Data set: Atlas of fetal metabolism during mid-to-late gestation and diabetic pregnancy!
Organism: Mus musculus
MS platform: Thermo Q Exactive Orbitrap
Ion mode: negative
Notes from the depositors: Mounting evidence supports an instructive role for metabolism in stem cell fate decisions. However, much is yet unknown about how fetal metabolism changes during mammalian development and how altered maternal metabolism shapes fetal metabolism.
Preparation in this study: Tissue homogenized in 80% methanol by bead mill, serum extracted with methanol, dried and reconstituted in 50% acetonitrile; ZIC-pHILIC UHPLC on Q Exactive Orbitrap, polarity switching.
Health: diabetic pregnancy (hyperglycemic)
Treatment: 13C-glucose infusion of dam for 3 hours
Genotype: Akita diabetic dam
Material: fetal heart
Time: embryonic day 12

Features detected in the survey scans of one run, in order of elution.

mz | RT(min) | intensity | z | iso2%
97.4910 | 9.54 | 2.1e4 | - | -
166.9741 | 9.54 | 2.0e4 | - | -
135.0698 | 9.54 | 2.0e4 | - | -
207.0036 | 9.54 | 2.0e4 | - | -
95.0236 | 9.54 | 1.9e4 | - | -
239.9553 | 9.54 | 1.8e4 | - | -
135.0231 | 9.54 | 1.8e4 | - | -
185.0266 | 9.54 | 1.6e4 | - | -
104.0339 | 9.54 | 1.5e4 | - | -
149.9852 | 9.54 | 1.5e4 | - | -
184.8924 | 9.54 | 1.4e4 | - | -
153.9967 | 9.54 | 1.2e4 | - | -
144.9660 | 9.54 | 1.1e4 | - | -
163.0138 | 9.54 | 1.0e4 | - | -
173.1171 | 9.54 | 1.0e4 | - | -
111.0438 | 9.54 | 8.4e3 | - | -
536.0671 | 9.59 | 9.4e4 | 1 | -
178.9020 | 9.59 | 5.4e4 | - | -
319.0426 | 9.59 | 4.8e4 | - | -
197.0195 | 9.59 | 4.2e4 | - | -
182.8987 | 9.59 | 3.3e4 | - | -
384.0316 | 9.59 | 3.0e4 | - | -
201.9804 | 9.59 | 2.0e4 | - | -
107.0488 | 9.59 | 1.7e4 | - | -
297.1523 | 9.59 | 1.0e4 | - | -
132.0288 | 9.65 | 2.1e5 | - | -
176.0382 | 9.65 | 1.6e5 | - | -
189.0393 | 9.65 | 7.5e4 | - | -
177.0418 | 9.65 | 6.2e4 | - | -
179.0184 | 9.65 | 5.9e4 | - | -
402.9937 | 9.65 | 5.0e4 | - | -
94.9916 | 9.65 | 4.3e4 | - | -
181.0243 | 9.65 | 3.8e4 | - | -
394.0914 | 9.65 | 3.4e4 | - | -
456.0201 | 9.65 | 2.8e4 | - | -
138.0294 | 9.65 | 2.2e4 | - | -
164.9848 | 9.65 | 1.5e4 | - | -
182.0199 | 9.65 | 1.3e4 | - | -
330.0384 | 9.65 | 9.3e3 | - | -
160.9608 | 9.71 | 1.1e5 | - | -
505.9867 | 9.71 | 1.1e5 | 1 | -
317.0981 | 9.71 | 9.6e4 | - | -
154.9972 | 9.71 | 8.2e4 | - | -
356.9985 | 9.71 | 7.1e4 | - | -
519.0504 | 9.71 | 6.6e4 | - | -
231.0865 | 9.71 | 5.0e4 | - | -
470.1087 | 9.71 | 3.9e4 | 1 | -
527.9543 | 9.71 | 3.8e4 | 1 | -
162.9674 | 9.71 | 3.4e4 | - | -
467.0428 | 9.71 | 3.4e4 | - | -
230.9960 | 9.71 | 3.1e4 | - | -
393.1076 | 9.71 | 2.9e4 | - | -
220.9697 | 9.71 | 2.3e4 | - | -
263.4748 | 9.71 | 1.9e4 | - | -
138.9788 | 9.71 | 1.8e4 | - | -
210.0034 | 9.71 | 1.7e4 | - | -
336.9988 | 9.71 | 1.5e4 | - | -
287.0238 | 9.71 | 1.3e4 | - | -
359.0050 | 9.71 | 1.1e4 | - | -
163.0752 | 9.71 | 9.1e3 | - | -
281.0036 | 9.76 | 6.8e4 | 1 | -
212.9535 | 9.76 | 5.2e4 | - | -
220.9822 | 9.76 | 5.0e4 | - | -
378.9802 | 9.76 | 4.5e4 | - | -
225.0143 | 9.76 | 3.5e4 | - | -
197.0081 | 9.76 | 2.5e4 | - | -
236.9474 | 9.76 | 2.4e4 | - | -
155.0083 | 9.76 | 2.2e4 | - | -
373.0992 | 9.76 | 1.8e4 | - | -
275.0876 | 9.76 | 1.8e4 | - | -
249.0145 | 9.76 | 1.8e4 | - | -
176.9347 | 9.76 | 1.4e4 | - | -
215.9636 | 9.76 | 1.3e4 | - | -
492.0912 | 9.76 | 1.2e4 | - | -
227.0187 | 9.76 | 1.2e4 | - | -
339.1989 | 9.76 | 1.1e4 | - | -
400.9621 | 9.76 | 1.1e4 | - | -
206.0199 | 9.76 | 9.6e3 | - | -
142.0860 | 9.76 | 8.3e3 | - | -
208.0240 | 9.82 | 1.2e5 | - | -
215.0551 | 9.82 | 5.6e4 | - | -
235.0239 | 9.82 | 3.5e4 | - | -
179.0088 | 9.82 | 3.4e4 | - | -
165.0291 | 9.82 | 2.0e4 | - | -
238.9094 | 9.82 | 1.1e4 | - | -
125.0594 | 9.82 | 1.0e4 | - | -
149.0077 | 9.88 | 1.9e5 | - | -
296.0073 | 9.88 | 1.4e5 | 1 | -
116.9271 | 9.88 | 6.4e4 | - | -
222.9141 | 9.88 | 4.3e4 | - | -
349.0533 | 9.88 | 4.3e4 | - | -
274.1403 | 9.88 | 4.0e4 | - | -
136.9607 | 9.88 | 2.9e4 | - | -
194.9048 | 9.88 | 2.9e4 | - | -
241.0589 | 9.88 | 2.2e4 | - | -
136.0138 | 9.88 | 2.2e4 | - | -
174.9458 | 9.88 | 1.7e4 | - | -
268.0706 | 9.88 | 1.5e4 | - | -
206.0085 | 9.88 | 1.3e4 | - | -
172.0967 | 9.88 | 1.1e4 | - | -
294.9032 | 9.88 | 1.1e4 | - | -
284.0479 | 9.88 | 8.2e3 | - | -
122.9661 | 9.94 | 1.3e5 | - | -
156.9418 | 9.94 | 8.7e4 | - | -
643.1152 | 9.94 | 8.4e4 | - | -
250.0359 | 9.94 | 7.6e4 | - | -
172.9567 | 9.94 | 5.6e4 | - | -
158.9427 | 9.94 | 5.2e4 | - | -
118.9501 | 9.94 | 5.2e4 | - | -
308.0567 | 9.94 | 4.8e4 | - | -
228.9311 | 9.94 | 4.2e4 | - | -
224.9148 | 9.94 | 3.6e4 | - | -
224.0191 | 9.94 | 3.5e4 | - | -
206.9488 | 9.94 | 3.0e4 | - | -
204.9122 | 9.94 | 2.8e4 | - | -
272.0182 | 9.94 | 2.7e4 | - | -
286.0124 | 9.94 | 2.7e4 | - | -
182.9963 | 9.94 | 2.6e4 | - | -
321.0538 | 9.94 | 2.5e4 | - | -
180.9569 | 9.94 | 2.4e4 | - | -
151.0368 | 9.94 | 2.4e4 | - | -
192.9185 | 9.94 | 2.2e4 | - | -
401.0593 | 9.94 | 2.2e4 | - | -
215.0465 | 9.94 | 2.0e4 | - | -
152.9257 | 9.94 | 1.9e4 | - | -
194.9451 | 9.94 | 1.7e4 | - | -
136.9482 | 9.94 | 1.7e4 | - | -
216.9277 | 9.94 | 1.7e4 | - | -
176.9410 | 9.94 | 1.7e4 | - | -
264.9077 | 9.94 | 1.5e4 | - | -
171.9589 | 9.94 | 1.4e4 | - | -
305.9937 | 9.94 | 1.2e4 | - | -
237.0395 | 9.94 | 1.1e4 | - | -
244.9049 | 9.94 | 1.1e4 | - | -
165.9420 | 9.94 | 1.1e4 | - | -
185.0441 | 9.94 | 8.7e3 | - | -
240.1426 | 9.94 | 8.7e3 | - | -
326.9796 | 9.99 | 1.1e5 | - | -
206.0456 | 9.99 | 8.7e4 | - | -
188.9382 | 9.99 | 8.4e4 | - | -
154.9737 | 9.99 | 7.1e4 | - | -
285.0722 | 9.99 | 6.5e4 | - | -
140.9767 | 9.99 | 5.4e4 | - | -
325.0644 | 9.99 | 5.2e4 | - | -
140.9642 | 9.99 | 4.8e4 | - | -
310.0649 | 9.99 | 4.7e4 | - | -
166.9560 | 9.99 | 4.1e4 | - | -
290.0286 | 9.99 | 3.0e4 | - | -
312.0102 | 9.99 | 2.7e4 | - | -
138.9401 | 9.99 | 2.4e4 | - | -
187.0236 | 9.99 | 2.0e4 | - | -
246.9291 | 9.99 | 1.5e4 | - | -
307.9946 | 9.99 | 1.4e4 | - | -
180.9510 | 9.99 | 1.4e4 | - | -
645.1111 | 9.99 | 1.3e4 | - | -
306.0933 | 9.99 | 1.3e4 | - | -
377.1410 | 9.99 | 1.2e4 | - | -
250.9470 | 9.99 | 1.1e4 | - | -
183.1014 | 9.99 | 1.0e4 | - | -
827.2654 | 9.99 | 9.0e3 | - | -
182.0084 | 10.05 | 1.2e5 | - | -
146.0445 | 10.05 | 1.1e5 | - | -
190.0345 | 10.05 | 9.9e4 | - | -
223.0237 | 10.05 | 8.3e4 | - | -
168.9799 | 10.05 | 7.8e4 | - | -
154.0132 | 10.05 | 2.9e4 | - | -
222.9987 | 10.05 | 2.6e4 | - | -
182.9815 | 10.05 | 2.0e4 | - | -
156.9804 | 10.05 | 1.4e4 | - | -
417.0269 | 10.05 | 1.4e4 | - | -
100.0025 | 10.05 | 1.4e4 | - | -
286.9682 | 10.05 | 1.3e4 | - | -
187.0597 | 10.05 | 1.0e4 | - | -
182.9597 | 10.11 | 1.6e5 | - | -
655.1079 | 10.11 | 1.6e5 | 1 | -
271.0565 | 10.11 | 1.4e5 | - | -
217.0707 | 10.11 | 8.1e4 | - | -
251.0553 | 10.11 | 3.9e4 | - | -
211.9955 | 10.11 | 3.6e4 | - | -
677.0894 | 10.11 | 3.5e4 | - | -
644.1172 | 10.11 | 3.1e4 | - | -
142.9795 | 10.11 | 3.0e4 | - | -
205.0132 | 10.11 | 2.9e4 | - | -
311.0489 | 10.11 | 2.6e4 | - | -
313.0033 | 10.11 | 2.0e4 | - | -
222.0147 | 10.11 | 1.3e4 | - | -
245.0659 | 10.11 | 1.3e4 | - | -
217.0344 | 10.11 | 1.2e4 | - | -
95.0124 | 10.11 | 1.0e4 | - | -
165.0391 | 10.17 | 2.0e5 | - | -
236.0226 | 10.17 | 1.0e5 | - | -
182.9356 | 10.17 | 8.8e4 | - | -
182.9553 | 10.17 | 8.7e4 | - | -
822.2309 | 10.17 | 7.7e4 | 1 | -
649.0931 | 10.17 | 7.3e4 | 1 | 21
667.0628 | 10.17 | 5.0e4 | 1 | 54
70.3483 | 10.17 | 3.6e4 | - | -
671.0753 | 10.17 | 3.5e4 | - | -
345.1043 | 10.17 | 2.7e4 | - | -
844.2126 | 10.17 | 2.3e4 | - | -
